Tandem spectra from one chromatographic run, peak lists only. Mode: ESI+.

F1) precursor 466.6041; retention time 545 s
{"data": {"242.283": 1.00, "309.237": 0.52, "233.103": 0.50, "362.926": 0.47, "307.860": 0.46, "175.010": 0.44, "194.935": 0.44, "288.920": 0.44, "433.790": 0.43, "426.804": 0.42, "446.011": 0.40, "198.977": 0.39, "243.278": 0.38, "442.848": 0.38}}

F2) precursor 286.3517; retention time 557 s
{"data": {"284.289": 1.00, "220.930": 0.55, "202.020": 0.40, "284.329": 0.40, "149.014": 0.34, "243.884": 0.33, "228.020": 0.31, "253.136": 0.30, "145.092": 0.29, "201.133": 0.28, "247.021": 0.27, "220.953": 0.27, "94.992": 0.26, "144.893": 0.26}}

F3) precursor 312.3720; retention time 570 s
{"data": {"249.077": 1.00, "272.288": 0.90, "107.965": 0.88, "266.850": 0.84, "288.151": 0.84, "111.077": 0.76, "310.111": 0.76, "310.312": 0.72, "236.133": 0.64, "106.963": 0.60, "174.933": 0.60}}

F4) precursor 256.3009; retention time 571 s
{"data": {"95.918": 1.00, "179.151": 1.00, "135.080": 0.98, "155.028": 0.96, "174.901": 0.96, "147.110": 0.91, "253.890": 0.91, "137.100": 0.85, "183.000": 0.85, "213.909": 0.85, "186.182": 0.81, "193.900": 0.74}}

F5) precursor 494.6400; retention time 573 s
{"data": {"288.917": 1.00, "492.560": 0.69, "226.950": 0.64, "242.284": 0.46, "248.985": 0.40, "216.051": 0.34, "362.414": 0.32, "238.884": 0.31, "320.234": 0.29, "451.148": 0.28, "235.149": 0.27, "294.940": 0.27, "491.305": 0.26, "375.796": 0.25}}

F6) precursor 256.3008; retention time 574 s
{"data": {"111.121": 1.00, "195.912": 0.68, "242.131": 0.68, "120.982": 0.67, "190.982": 0.62, "241.033": 0.60, "156.897": 0.58, "135.052": 0.56, "127.150": 0.53, "237.183": 0.53, "238.247": 0.53, "187.014": 0.51, "113.053": 0.49, "207.170": 0.49}}

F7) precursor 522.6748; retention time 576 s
{"data": {"320.854": 1.00, "184.886": 0.81, "220.938": 0.69, "489.811": 0.68, "498.595": 0.64, "344.309": 0.61, "270.907": 0.60, "516.878": 0.59, "489.214": 0.57, "317.896": 0.56, "330.813": 0.56, "334.924": 0.56, "227.035": 0.55, "255.899": 0.55}}

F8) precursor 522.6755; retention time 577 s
{"data": {"184.889": 1.00, "520.589": 0.93, "388.858": 0.91, "489.719": 0.72, "292.298": 0.69, "478.000": 0.69, "483.223": 0.67, "304.898": 0.64, "226.945": 0.60, "270.310": 0.59, "493.174": 0.53, "269.072": 0.52, "343.895": 0.52, "436.417": 0.52}}

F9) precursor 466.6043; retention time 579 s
{"data": {"242.279": 1.00, "226.949": 0.81, "158.960": 0.74, "362.929": 0.71, "296.758": 0.68, "414.808": 0.68, "271.267": 0.67, "255.099": 0.66, "300.904": 0.64, "341.864": 0.63, "141.166": 0.62, "314.882": 0.60, "357.155": 0.60, "336.136": 0.59}}

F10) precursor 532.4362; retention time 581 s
{"data": {"530.524": 1.00, "226.949": 0.66, "521.360": 0.56, "395.220": 0.56, "530.380": 0.52, "529.874": 0.49, "529.374": 0.42, "362.917": 0.39, "233.117": 0.35, "409.245": 0.35, "146.110": 0.32, "514.788": 0.31, "530.848": 0.30, "318.811": 0.28}}

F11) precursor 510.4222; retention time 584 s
{"data": {"508.577": 1.00, "508.550": 0.92, "499.352": 0.25, "158.965": 0.23, "226.950": 0.22, "306.895": 0.15, "309.125": 0.15, "486.207": 0.13, "488.821": 0.13, "351.193": 0.13, "293.251": 0.12, "312.197": 0.12, "421.026": 0.12, "223.139": 0.12}}

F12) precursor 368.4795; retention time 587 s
{"data": {"252.875": 1.00, "359.257": 0.95, "366.415": 0.95, "329.243": 0.89, "283.789": 0.82, "233.105": 0.80, "322.264": 0.79, "322.763": 0.79, "53.896": 0.75, "366.861": 0.73, "184.893": 0.71, "266.242": 0.71, "226.091": 0.70, "314.046": 0.70}}

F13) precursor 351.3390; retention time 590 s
{"data": {"349.185": 1.00, "324.336": 0.62, "331.311": 0.62, "143.088": 0.60, "217.168": 0.60, "316.166": 0.52, "229.118": 0.51, "262.825": 0.51, "307.126": 0.51, "249.049": 0.50, "318.918": 0.50, "325.883": 0.50, "349.146": 0.50, "191.177": 0.47}}

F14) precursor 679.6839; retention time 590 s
{"data": {"351.285": 1.00, "352.292": 0.43, "362.919": 0.13, "677.456": 0.11, "158.966": 0.09, "633.262": 0.09, "472.797": 0.09, "545.154": 0.09, "630.796": 0.08, "172.089": 0.08, "204.981": 0.08, "393.197": 0.08, "650.101": 0.08, "410.846": 0.08}}

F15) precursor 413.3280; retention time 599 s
{"data": {"411.474": 1.00, "410.470": 0.93, "411.300": 0.54, "371.167": 0.32, "326.793": 0.19, "301.147": 0.18, "411.395": 0.18, "226.996": 0.17, "366.781": 0.17, "344.874": 0.17, "170.955": 0.16, "298.304": 0.16, "223.136": 0.16, "158.166": 0.15}}

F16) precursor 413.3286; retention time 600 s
{"data": {"410.471": 1.00, "411.477": 0.46, "301.141": 0.24, "411.309": 0.23, "371.164": 0.19, "349.724": 0.13, "158.963": 0.12, "315.196": 0.11, "363.331": 0.11, "396.847": 0.11, "308.896": 0.10, "194.063": 0.10, "288.911": 0.10, "203.002": 0.10}}

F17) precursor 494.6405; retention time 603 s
{"data": {"270.315": 1.00, "413.261": 0.60, "414.266": 0.58, "492.531": 0.50, "288.924": 0.43, "242.284": 0.35, "235.738": 0.34, "307.747": 0.30, "383.466": 0.29, "474.321": 0.28, "413.217": 0.28, "416.123": 0.27, "222.274": 0.26, "311.027": 0.25}}

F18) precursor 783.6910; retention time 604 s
{"data": {"393.296": 1.00, "413.266": 0.68, "394.299": 0.38, "414.272": 0.22, "718.622": 0.18, "302.142": 0.12, "415.296": 0.11, "395.294": 0.10, "419.177": 0.08, "493.337": 0.08, "227.947": 0.07, "230.923": 0.07, "352.798": 0.07, "158.983": 0.07}}

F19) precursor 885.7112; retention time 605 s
{"data": {"495.300": 1.00, "494.564": 0.84, "495.569": 0.36, "413.265": 0.33, "496.300": 0.32, "496.571": 0.11, "226.949": 0.08, "301.140": 0.08, "414.264": 0.07, "609.260": 0.06, "430.913": 0.05, "415.268": 0.04, "494.661": 0.04, "492.545": 0.04}}

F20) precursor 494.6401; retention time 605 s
{"data": {"413.260": 1.00, "414.269": 0.96, "226.953": 0.94, "242.283": 0.94, "362.922": 0.79, "493.067": 0.71, "455.806": 0.69, "253.979": 0.68, "345.380": 0.68, "148.182": 0.67, "275.126": 0.61, "474.013": 0.61, "352.772": 0.60, "429.228": 0.56}}

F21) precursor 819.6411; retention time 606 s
{"data": {"429.238": 1.00, "430.244": 0.33, "431.244": 0.19, "226.946": 0.08, "427.276": 0.06, "414.267": 0.05, "413.264": 0.05, "432.246": 0.05, "430.077": 0.04, "158.961": 0.04, "686.720": 0.04, "430.911": 0.03, "347.024": 0.03, "226.981": 0.03}}

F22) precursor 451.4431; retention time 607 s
{"data": {"413.266": 1.00, "414.268": 0.15, "301.142": 0.03, "189.012": 0.02, "431.269": 0.02}}

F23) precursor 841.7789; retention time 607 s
{"data": {"413.265": 1.00, "451.373": 0.73, "452.375": 0.27, "414.266": 0.25, "226.949": 0.17, "415.271": 0.11, "702.865": 0.10, "301.138": 0.10, "452.498": 0.10, "301.150": 0.07, "431.285": 0.07, "397.228": 0.07, "414.324": 0.07, "454.536": 0.07}}

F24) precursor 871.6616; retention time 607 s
{"data": {"413.264": 1.00, "480.545": 0.35, "481.544": 0.33, "226.951": 0.31, "301.143": 0.25, "481.270": 0.15, "415.268": 0.11, "482.517": 0.11, "414.268": 0.11, "225.759": 0.10, "483.291": 0.10, "265.960": 0.09, "337.850": 0.09, "404.844": 0.09}}

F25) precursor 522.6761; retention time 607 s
{"data": {"413.264": 1.00, "414.263": 0.32, "320.866": 0.29, "520.573": 0.27, "270.314": 0.26, "451.374": 0.24, "388.851": 0.17, "452.378": 0.17, "456.838": 0.16, "410.248": 0.14, "360.824": 0.13, "130.161": 0.13, "390.957": 0.12, "496.572": 0.12}}

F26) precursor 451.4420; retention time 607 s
{"data": {"413.263": 1.00, "414.265": 0.20, "301.136": 0.04, "423.269": 0.04, "335.111": 0.03, "197.013": 0.03, "302.147": 0.03, "346.953": 0.03, "222.876": 0.03, "438.238": 0.03, "381.298": 0.03, "189.014": 0.03, "449.217": 0.03, "226.950": 0.03}}

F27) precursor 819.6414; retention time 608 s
{"data": {"429.235": 1.00, "430.241": 0.45, "427.284": 0.24, "413.265": 0.19, "431.238": 0.17, "430.916": 0.11, "226.950": 0.11, "432.235": 0.09, "362.925": 0.09, "429.127": 0.06, "429.046": 0.06, "425.261": 0.05, "190.006": 0.05, "265.962": 0.05}}

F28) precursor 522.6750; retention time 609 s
{"data": {"413.259": 1.00, "252.876": 0.48, "520.574": 0.45, "431.738": 0.37, "407.853": 0.34, "135.052": 0.33, "410.881": 0.30, "137.055": 0.29, "184.886": 0.29, "267.022": 0.29, "189.014": 0.28, "258.157": 0.27, "452.260": 0.27, "226.953": 0.27}}

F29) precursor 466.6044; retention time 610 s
{"data": {"242.278": 1.00, "463.774": 0.65, "214.249": 0.63, "413.267": 0.58, "226.953": 0.51, "284.198": 0.51, "409.032": 0.51, "303.152": 0.49, "364.258": 0.48, "243.281": 0.47, "263.163": 0.46, "227.950": 0.45, "304.165": 0.45, "193.111": 0.44}}

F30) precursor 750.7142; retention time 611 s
{"data": {"413.264": 1.00, "709.394": 0.20, "415.267": 0.11, "226.948": 0.11, "430.900": 0.09, "414.269": 0.08, "301.138": 0.08, "235.128": 0.07, "275.159": 0.07, "465.799": 0.07, "747.544": 0.07, "342.660": 0.06, "712.425": 0.06, "238.779": 0.06}}

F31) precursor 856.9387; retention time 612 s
{"data": {"466.535": 1.00, "467.536": 0.45, "226.949": 0.15, "158.964": 0.09, "413.267": 0.08, "486.830": 0.07, "718.632": 0.06, "451.375": 0.06, "468.539": 0.06, "719.623": 0.06, "853.551": 0.05, "244.936": 0.05, "467.851": 0.05, "498.905": 0.05}}

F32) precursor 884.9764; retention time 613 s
{"data": {"494.564": 1.00, "495.567": 0.33, "496.574": 0.13, "226.949": 0.09, "495.298": 0.06, "362.932": 0.05, "413.264": 0.05, "492.556": 0.05, "480.557": 0.05, "410.479": 0.03, "583.039": 0.03, "881.582": 0.03, "329.915": 0.03, "497.576": 0.03}}

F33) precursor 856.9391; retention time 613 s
{"data": {"466.533": 1.00, "467.536": 0.47, "718.628": 0.19, "468.539": 0.17, "413.266": 0.16, "226.951": 0.13, "719.635": 0.11, "651.864": 0.09, "854.580": 0.07, "362.922": 0.07, "263.283": 0.06, "382.832": 0.06, "406.758": 0.06, "471.831": 0.06}}

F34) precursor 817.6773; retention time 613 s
{"data": {"413.263": 1.00, "429.238": 0.66, "427.283": 0.60, "414.266": 0.21, "430.237": 0.15, "226.951": 0.15, "362.922": 0.15, "306.889": 0.13, "480.575": 0.12, "430.913": 0.11, "433.797": 0.11, "294.930": 0.09, "209.079": 0.09, "772.743": 0.09}}

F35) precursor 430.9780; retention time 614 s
{"data": {"226.949": 1.00, "429.238": 0.27, "158.963": 0.24, "362.926": 0.17, "428.283": 0.12, "427.276": 0.11, "294.939": 0.10, "427.317": 0.10, "414.285": 0.09, "90.976": 0.08, "318.939": 0.08, "320.862": 0.08, "365.151": 0.07, "288.756": 0.07}}

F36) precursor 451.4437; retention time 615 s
{"data": {"413.264": 1.00, "414.268": 0.14, "301.135": 0.06, "277.047": 0.06, "434.468": 0.06, "385.242": 0.06, "321.168": 0.05, "413.480": 0.05, "237.222": 0.05, "209.050": 0.05, "318.871": 0.05, "371.170": 0.05, "409.112": 0.05, "252.879": 0.05}}

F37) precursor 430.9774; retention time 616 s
{"data": {"226.949": 1.00, "158.963": 0.12, "429.238": 0.12, "429.281": 0.11, "428.282": 0.08, "362.930": 0.08, "429.325": 0.06, "294.935": 0.06, "99.078": 0.05, "203.221": 0.05, "376.816": 0.05, "227.946": 0.05, "298.867": 0.05, "177.960": 0.05}}

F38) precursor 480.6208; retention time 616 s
{"data": {"413.263": 1.00, "414.274": 0.28, "304.675": 0.18, "478.465": 0.18, "272.317": 0.17, "383.283": 0.16, "411.350": 0.16, "439.294": 0.16, "383.989": 0.15, "189.018": 0.15, "302.138": 0.15, "478.520": 0.15, "251.094": 0.14, "457.507": 0.14}}

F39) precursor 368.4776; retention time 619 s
{"data": {"232.893": 1.00, "185.889": 0.93, "267.120": 0.82, "346.339": 0.76, "269.089": 0.75, "366.274": 0.71, "321.868": 0.69, "307.042": 0.67, "257.994": 0.65, "366.236": 0.65, "352.406": 0.64}}

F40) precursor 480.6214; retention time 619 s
{"data": {"413.263": 1.00, "414.270": 0.37, "441.298": 0.27, "278.181": 0.24, "474.204": 0.23, "256.268": 0.22, "440.133": 0.22, "478.323": 0.22, "360.077": 0.21, "479.045": 0.20, "243.278": 0.20, "309.345": 0.20, "439.288": 0.19, "462.275": 0.19}}

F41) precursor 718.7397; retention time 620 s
{"data": {"226.947": 1.00, "308.764": 0.98, "448.894": 0.95, "242.906": 0.91, "353.232": 0.91, "97.034": 0.90, "716.806": 0.90, "300.131": 0.79, "490.777": 0.78, "525.847": 0.76, "200.952": 0.72, "326.861": 0.72, "294.944": 0.71, "149.053": 0.69}}

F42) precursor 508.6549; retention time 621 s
{"data": {"413.261": 1.00, "306.889": 0.67, "226.952": 0.64, "228.760": 0.44, "242.928": 0.42, "287.142": 0.40, "323.215": 0.40, "330.093": 0.39, "462.155": 0.36, "334.344": 0.34, "316.003": 0.33, "329.246": 0.33, "374.873": 0.33, "284.299": 0.31}}

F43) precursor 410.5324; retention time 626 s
{"data": {"171.000": 1.00, "245.775": 1.00, "367.801": 0.86, "184.052": 0.81, "301.142": 0.81, "327.269": 0.80, "253.723": 0.69, "378.937": 0.69, "371.163": 0.66, "377.300": 0.66, "326.797": 0.64, "209.002": 0.59}}

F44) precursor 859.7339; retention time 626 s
{"data": {"441.297": 1.00, "442.304": 0.32, "466.535": 0.26, "720.647": 0.18, "719.635": 0.14, "855.634": 0.14, "443.306": 0.13, "226.952": 0.12, "834.578": 0.12, "168.097": 0.11, "836.419": 0.11, "384.978": 0.11, "408.387": 0.11, "611.154": 0.10}}

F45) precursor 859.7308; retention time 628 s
{"data": {"441.296": 1.00, "442.300": 0.32, "466.531": 0.13, "226.953": 0.13, "438.507": 0.10, "592.815": 0.08, "467.536": 0.06, "242.918": 0.06, "785.718": 0.06, "413.287": 0.05, "158.961": 0.05, "440.284": 0.05, "719.636": 0.05, "816.939": 0.05}}

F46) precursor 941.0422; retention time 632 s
{"data": {"522.594": 1.00, "523.602": 0.51, "226.949": 0.17, "494.563": 0.13, "430.908": 0.10, "703.871": 0.08, "831.579": 0.08, "718.637": 0.07, "492.893": 0.07, "243.851": 0.06, "286.324": 0.06, "441.319": 0.06, "336.916": 0.06, "466.536": 0.06}}

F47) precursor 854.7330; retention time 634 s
{"data": {"441.296": 1.00, "718.633": 0.16, "442.298": 0.12, "719.638": 0.07, "315.159": 0.07, "226.951": 0.05, "439.278": 0.05, "720.641": 0.04, "252.878": 0.03, "720.170": 0.03, "466.537": 0.03, "158.959": 0.03, "227.169": 0.03, "851.576": 0.03}}

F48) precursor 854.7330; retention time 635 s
{"data": {"441.298": 1.00, "718.633": 0.19, "442.302": 0.18, "719.634": 0.09, "226.956": 0.07, "439.283": 0.05, "720.641": 0.04, "718.839": 0.03, "439.503": 0.03, "851.639": 0.03, "430.904": 0.03, "440.280": 0.03, "515.837": 0.03, "381.136": 0.03}}

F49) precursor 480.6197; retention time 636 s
{"data": {"441.297": 1.00, "442.299": 0.26, "443.297": 0.06, "203.027": 0.05, "171.026": 0.05, "254.278": 0.04, "226.948": 0.03, "461.016": 0.03, "235.132": 0.03, "270.319": 0.03, "345.852": 0.03, "441.473": 0.03, "228.228": 0.03, "439.280": 0.03}}

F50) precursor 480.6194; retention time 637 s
{"data": {"441.296": 1.00, "442.299": 0.25, "413.264": 0.03, "478.530": 0.02, "478.323": 0.02, "399.231": 0.02, "236.138": 0.02, "443.306": 0.02, "53.999": 0.02}}

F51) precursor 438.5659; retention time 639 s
{"data": {"386.303": 1.00, "206.919": 0.94, "304.708": 0.61, "252.877": 0.59, "189.016": 0.58, "328.235": 0.58, "347.100": 0.58, "370.880": 0.56, "376.778": 0.56, "242.293": 0.55, "144.995": 0.53, "371.158": 0.53, "320.731": 0.51, "142.074": 0.49}}

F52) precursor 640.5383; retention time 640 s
{"data": {"223.095": 1.00, "606.366": 0.83, "108.092": 0.78, "637.982": 0.75, "158.967": 0.71, "240.114": 0.71, "226.948": 0.70, "635.841": 0.70, "486.828": 0.68, "597.012": 0.68, "418.235": 0.67, "420.885": 0.67, "611.917": 0.67, "227.946": 0.65}}

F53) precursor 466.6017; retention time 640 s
{"data": {"242.284": 1.00, "127.149": 0.71, "226.951": 0.63, "149.024": 0.57, "434.433": 0.54, "229.936": 0.49, "449.386": 0.47, "360.252": 0.46, "463.206": 0.44, "382.405": 0.43, "460.721": 0.42, "270.315": 0.41, "464.248": 0.41, "271.311": 0.40}}

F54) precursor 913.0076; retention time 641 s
{"data": {"494.564": 1.00, "495.567": 0.59, "496.569": 0.20, "522.607": 0.14, "362.926": 0.13, "226.949": 0.11, "441.296": 0.09, "718.632": 0.08, "164.923": 0.08, "845.625": 0.08, "492.550": 0.08, "247.006": 0.07, "735.708": 0.07, "323.127": 0.07}}

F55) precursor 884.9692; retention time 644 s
{"data": {"466.531": 1.00, "467.533": 0.53, "719.628": 0.17, "226.948": 0.13, "591.280": 0.11, "559.232": 0.10, "411.178": 0.09, "249.144": 0.09, "608.283": 0.08, "745.646": 0.08, "158.962": 0.08, "464.243": 0.08, "821.964": 0.08, "456.361": 0.07}}

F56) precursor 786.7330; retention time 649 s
{"data": {"718.632": 1.00, "719.635": 0.64, "720.635": 0.17, "226.947": 0.15, "320.872": 0.10, "740.597": 0.07, "430.902": 0.07, "441.304": 0.07, "717.366": 0.07, "741.613": 0.07, "443.301": 0.06, "128.142": 0.06, "493.441": 0.06, "116.990": 0.06}}

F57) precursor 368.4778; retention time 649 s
{"data": {"252.875": 1.00, "184.882": 0.55, "366.424": 0.52, "135.064": 0.51, "329.198": 0.49, "331.259": 0.47, "282.314": 0.45, "328.198": 0.45, "326.344": 0.42, "366.333": 0.42}}

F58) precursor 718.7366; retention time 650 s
{"data": {"158.961": 1.00, "430.912": 0.70, "447.902": 0.55, "566.894": 0.54, "243.948": 0.51, "444.863": 0.51, "226.950": 0.50, "242.924": 0.49, "715.658": 0.45, "149.869": 0.44, "715.361": 0.42, "716.558": 0.41, "716.790": 0.40, "297.239": 0.39}}

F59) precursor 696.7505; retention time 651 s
{"data": {"282.277": 1.00, "678.637": 0.65, "264.267": 0.63, "300.286": 0.56, "265.254": 0.27, "679.638": 0.21, "301.301": 0.20, "277.141": 0.18, "226.951": 0.18, "283.279": 0.17, "660.628": 0.17, "661.642": 0.16, "264.148": 0.16, "257.865": 0.14}}

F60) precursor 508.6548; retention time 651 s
{"data": {"441.292": 1.00, "442.296": 0.29, "508.659": 0.25, "80.096": 0.22, "372.154": 0.19, "230.922": 0.18, "133.982": 0.18, "226.949": 0.18, "442.368": 0.17, "506.561": 0.17, "270.316": 0.16, "344.255": 0.16, "185.888": 0.15, "132.984": 0.15}}

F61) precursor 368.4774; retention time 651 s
{"data": {"230.928": 1.00, "196.917": 0.92, "256.259": 0.92, "306.929": 0.88, "135.044": 0.86, "207.097": 0.86, "254.873": 0.86, "324.331": 0.82, "366.366": 0.82, "328.199": 0.76, "298.811": 0.74, "325.332": 0.70, "252.873": 0.52}}

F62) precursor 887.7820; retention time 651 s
{"data": {"455.311": 1.00, "466.535": 0.40, "456.319": 0.38, "226.951": 0.31, "467.538": 0.21, "158.969": 0.18, "457.263": 0.17, "471.292": 0.16, "608.266": 0.14, "456.830": 0.14, "548.246": 0.14, "846.784": 0.14, "718.630": 0.13, "775.536": 0.11}}

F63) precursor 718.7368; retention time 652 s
{"data": {"158.964": 1.00, "715.629": 0.80, "447.923": 0.75, "538.573": 0.73, "322.863": 0.69, "483.790": 0.68, "430.932": 0.66, "338.179": 0.63, "433.325": 0.62, "348.237": 0.61, "626.891": 0.61, "716.489": 0.61, "226.950": 0.59, "537.193": 0.59}}

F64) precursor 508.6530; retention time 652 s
{"data": {"441.295": 1.00, "506.564": 0.27, "394.946": 0.22, "334.820": 0.20, "410.760": 0.20, "439.146": 0.20, "442.297": 0.20, "161.132": 0.19, "466.318": 0.18, "490.529": 0.18, "439.539": 0.17, "363.217": 0.16, "466.748": 0.16, "240.923": 0.16}}

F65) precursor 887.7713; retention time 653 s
{"data": {"455.311": 1.00, "466.536": 0.19, "456.313": 0.18, "718.635": 0.12, "226.951": 0.08, "467.540": 0.07, "610.278": 0.07, "471.287": 0.06, "424.876": 0.06, "719.634": 0.06, "754.714": 0.06, "544.831": 0.05, "163.928": 0.05, "497.341": 0.05}}

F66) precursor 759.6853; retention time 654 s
{"data": {"648.453": 1.00, "647.451": 0.93, "535.316": 0.73, "423.215": 0.58, "650.454": 0.47, "226.948": 0.45, "560.899": 0.45, "352.896": 0.43, "756.517": 0.41, "235.058": 0.40, "751.942": 0.38, "216.916": 0.36, "325.274": 0.36, "158.958": 0.36}}

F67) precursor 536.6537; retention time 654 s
{"data": {"441.298": 1.00, "284.299": 0.72, "455.309": 0.55, "534.828": 0.51, "492.550": 0.51, "494.528": 0.49, "456.326": 0.43, "274.800": 0.41, "363.804": 0.38, "135.051": 0.38, "231.136": 0.35, "430.927": 0.35, "287.163": 0.35, "532.791": 0.35}}

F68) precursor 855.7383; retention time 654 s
{"data": {"441.293": 1.00, "718.634": 0.62, "719.636": 0.58, "438.498": 0.40, "442.298": 0.32, "226.951": 0.23, "720.641": 0.17, "430.909": 0.13, "288.923": 0.12, "630.403": 0.12, "388.850": 0.12, "718.843": 0.11, "272.933": 0.11, "320.870": 0.10}}

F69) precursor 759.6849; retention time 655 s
{"data": {"647.444": 1.00, "226.951": 0.53, "648.449": 0.40, "158.962": 0.23, "757.541": 0.23, "320.872": 0.19, "615.826": 0.19, "756.500": 0.18, "216.926": 0.18, "237.902": 0.18, "574.017": 0.18, "572.121": 0.17, "387.007": 0.17, "649.449": 0.17}}

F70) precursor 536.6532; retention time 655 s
{"data": {"336.916": 1.00, "494.520": 0.92, "284.287": 0.88, "281.301": 0.70, "358.414": 0.66, "172.175": 0.64, "268.300": 0.62, "398.834": 0.62, "442.288": 0.61, "254.278": 0.60, "319.812": 0.60, "457.331": 0.60, "438.850": 0.59, "494.671": 0.58}}

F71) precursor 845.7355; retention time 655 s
{"data": {"279.080": 1.00, "362.920": 0.95, "785.595": 0.94, "456.306": 0.78, "226.952": 0.74, "634.863": 0.69, "842.634": 0.69, "455.301": 0.65, "618.407": 0.65, "236.103": 0.60, "378.902": 0.59, "733.483": 0.58, "706.638": 0.56, "843.643": 0.54}}

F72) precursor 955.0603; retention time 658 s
{"data": {"522.596": 1.00, "523.601": 0.34, "226.954": 0.22, "952.766": 0.11, "524.602": 0.10, "523.309": 0.10, "887.669": 0.09, "520.966": 0.08, "159.970": 0.08, "466.800": 0.08, "847.574": 0.08, "457.324": 0.08, "749.137": 0.08, "362.937": 0.08}}

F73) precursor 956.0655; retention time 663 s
{"data": {"522.601": 1.00, "523.607": 0.47, "524.611": 0.18, "718.643": 0.17, "455.316": 0.14, "226.950": 0.13, "492.304": 0.11, "155.878": 0.11, "217.105": 0.11, "340.798": 0.10, "822.792": 0.10, "353.023": 0.09, "717.429": 0.09, "379.227": 0.09}}

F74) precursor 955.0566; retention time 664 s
{"data": {"522.600": 1.00, "523.602": 0.55, "226.949": 0.24, "455.313": 0.19, "718.629": 0.14, "719.638": 0.14, "524.607": 0.12, "505.253": 0.09, "231.998": 0.09, "384.158": 0.09, "320.856": 0.08, "609.792": 0.08, "819.691": 0.08, "888.681": 0.08}}

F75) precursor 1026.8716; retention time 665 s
{"data": {"854.576": 1.00, "455.318": 0.86, "418.200": 0.79, "359.148": 0.74, "967.800": 0.73, "77.887": 0.62, "226.954": 0.60, "368.383": 0.58, "286.144": 0.57, "966.704": 0.56, "362.928": 0.54, "414.176": 0.54, "419.173": 0.52, "430.896": 0.51}}

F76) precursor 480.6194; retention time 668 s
{"data": {"441.301": 1.00, "102.094": 0.51, "242.284": 0.49, "442.293": 0.46, "413.247": 0.42, "149.027": 0.41, "477.495": 0.41, "468.476": 0.39, "371.168": 0.38, "456.999": 0.37, "418.295": 0.36, "256.304": 0.35, "476.488": 0.33, "228.234": 0.32}}

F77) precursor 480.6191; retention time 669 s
{"data": {"441.295": 1.00, "243.935": 0.66, "254.281": 0.42, "242.281": 0.38, "427.472": 0.37, "478.279": 0.37, "284.331": 0.36, "442.303": 0.35, "478.527": 0.33, "222.121": 0.32, "243.276": 0.30, "281.769": 0.30, "242.923": 0.30, "372.818": 0.30}}

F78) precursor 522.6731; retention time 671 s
{"data": {"455.315": 1.00, "520.579": 0.78, "456.329": 0.48, "270.315": 0.46, "388.852": 0.44, "226.946": 0.33, "184.891": 0.28, "330.848": 0.24, "219.086": 0.22, "289.300": 0.20, "269.957": 0.19, "441.766": 0.19, "320.867": 0.18, "283.319": 0.17}}

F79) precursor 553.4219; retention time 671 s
{"data": {"497.280": 1.00, "498.282": 0.38, "550.621": 0.13, "441.215": 0.10, "499.291": 0.08, "551.629": 0.08, "442.220": 0.07, "551.385": 0.06, "455.313": 0.05, "456.314": 0.05, "515.288": 0.05, "268.308": 0.04, "551.579": 0.04, "357.264": 0.04}}

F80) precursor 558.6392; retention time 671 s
{"data": {"226.949": 1.00, "499.287": 0.69, "555.847": 0.65, "556.345": 0.56, "516.501": 0.52, "256.891": 0.50, "354.894": 0.47, "420.315": 0.45, "301.207": 0.44, "243.023": 0.44, "555.364": 0.43, "498.278": 0.42, "265.956": 0.41, "294.936": 0.41}}

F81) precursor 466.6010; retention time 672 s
{"data": {"449.804": 1.00, "242.284": 0.94, "464.536": 0.76, "146.974": 0.68, "459.526": 0.66, "395.025": 0.63, "284.821": 0.59, "276.155": 0.55, "464.926": 0.54, "243.290": 0.53, "226.940": 0.52, "388.780": 0.52, "189.029": 0.51, "240.266": 0.51}}

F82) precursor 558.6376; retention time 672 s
{"data": {"158.965": 1.00, "352.903": 0.76, "427.213": 0.60, "524.359": 0.60, "216.923": 0.55, "420.783": 0.55, "485.367": 0.54, "366.894": 0.51, "456.309": 0.51, "556.357": 0.50, "518.977": 0.49, "281.175": 0.46, "370.095": 0.45, "378.814": 0.44}}

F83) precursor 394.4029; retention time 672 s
{"data": {"158.962": 1.00, "226.947": 0.88, "326.233": 0.50, "362.750": 0.49, "252.758": 0.47, "133.104": 0.44, "185.075": 0.43, "312.319": 0.43, "323.260": 0.39, "146.979": 0.38, "352.805": 0.38, "380.323": 0.38}}

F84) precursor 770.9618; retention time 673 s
{"data": {"226.950": 1.00, "362.929": 0.55, "430.913": 0.48, "498.901": 0.29, "158.964": 0.23, "567.895": 0.22, "634.869": 0.20, "566.891": 0.14, "768.534": 0.12, "618.334": 0.11, "235.125": 0.10, "200.948": 0.10, "329.238": 0.09, "589.379": 0.09}}

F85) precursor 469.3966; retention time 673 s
{"data": {"466.535": 1.00, "467.538": 0.78, "466.320": 0.06, "467.314": 0.06, "353.830": 0.05, "333.146": 0.05, "214.782": 0.04, "271.971": 0.04, "447.452": 0.04, "467.362": 0.04, "200.942": 0.04, "135.053": 0.04, "378.269": 0.04, "342.021": 0.04}}

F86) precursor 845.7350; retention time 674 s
{"data": {"842.645": 1.00, "733.480": 0.75, "785.587": 0.73, "279.083": 0.53, "200.954": 0.43, "673.467": 0.35, "734.490": 0.34, "280.090": 0.32, "622.356": 0.31, "235.100": 0.29, "297.094": 0.28, "843.659": 0.28, "430.906": 0.27, "561.336": 0.24}}

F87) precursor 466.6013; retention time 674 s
{"data": {"226.948": 1.00, "242.284": 0.92, "464.515": 0.78, "248.147": 0.64, "158.958": 0.61, "463.186": 0.61, "464.279": 0.61, "212.783": 0.57, "243.935": 0.57, "277.122": 0.57, "240.266": 0.53, "251.876": 0.52, "464.390": 0.51, "361.902": 0.49}}

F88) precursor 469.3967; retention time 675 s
{"data": {"467.537": 1.00, "466.533": 0.96, "466.324": 0.08, "467.287": 0.08, "329.170": 0.08, "200.949": 0.06, "336.944": 0.06, "219.200": 0.05, "343.192": 0.04, "431.034": 0.04, "368.389": 0.04, "430.882": 0.04, "283.720": 0.04, "335.854": 0.04}}

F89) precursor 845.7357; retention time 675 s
{"data": {"279.083": 1.00, "842.646": 0.51, "785.587": 0.43, "733.477": 0.41, "843.651": 0.37, "674.468": 0.36, "621.353": 0.27, "207.100": 0.26, "734.505": 0.25, "189.097": 0.24, "735.503": 0.23, "506.268": 0.23, "786.591": 0.22, "235.094": 0.22}}

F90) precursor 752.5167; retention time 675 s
{"data": {"709.380": 1.00, "711.378": 0.86, "710.381": 0.69, "712.380": 0.58, "226.950": 0.17, "713.379": 0.16, "748.578": 0.09, "750.581": 0.09, "694.376": 0.09, "695.345": 0.08, "253.067": 0.08, "631.428": 0.08, "495.322": 0.08, "709.208": 0.08}}

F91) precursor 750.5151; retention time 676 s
{"data": {"709.379": 1.00, "711.379": 0.48, "710.384": 0.37, "712.378": 0.21, "747.568": 0.16, "226.950": 0.10, "748.574": 0.06, "693.347": 0.06, "713.385": 0.05, "746.568": 0.05, "635.443": 0.05, "746.835": 0.05, "694.347": 0.04, "379.917": 0.04}}

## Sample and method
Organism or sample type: Cyanobacteria
MS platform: maXis
Preparation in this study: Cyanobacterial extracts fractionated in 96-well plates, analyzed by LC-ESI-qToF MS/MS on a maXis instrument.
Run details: method: LC-ESI-qToF MS/MS, maXis
Project: Cyanobacteria
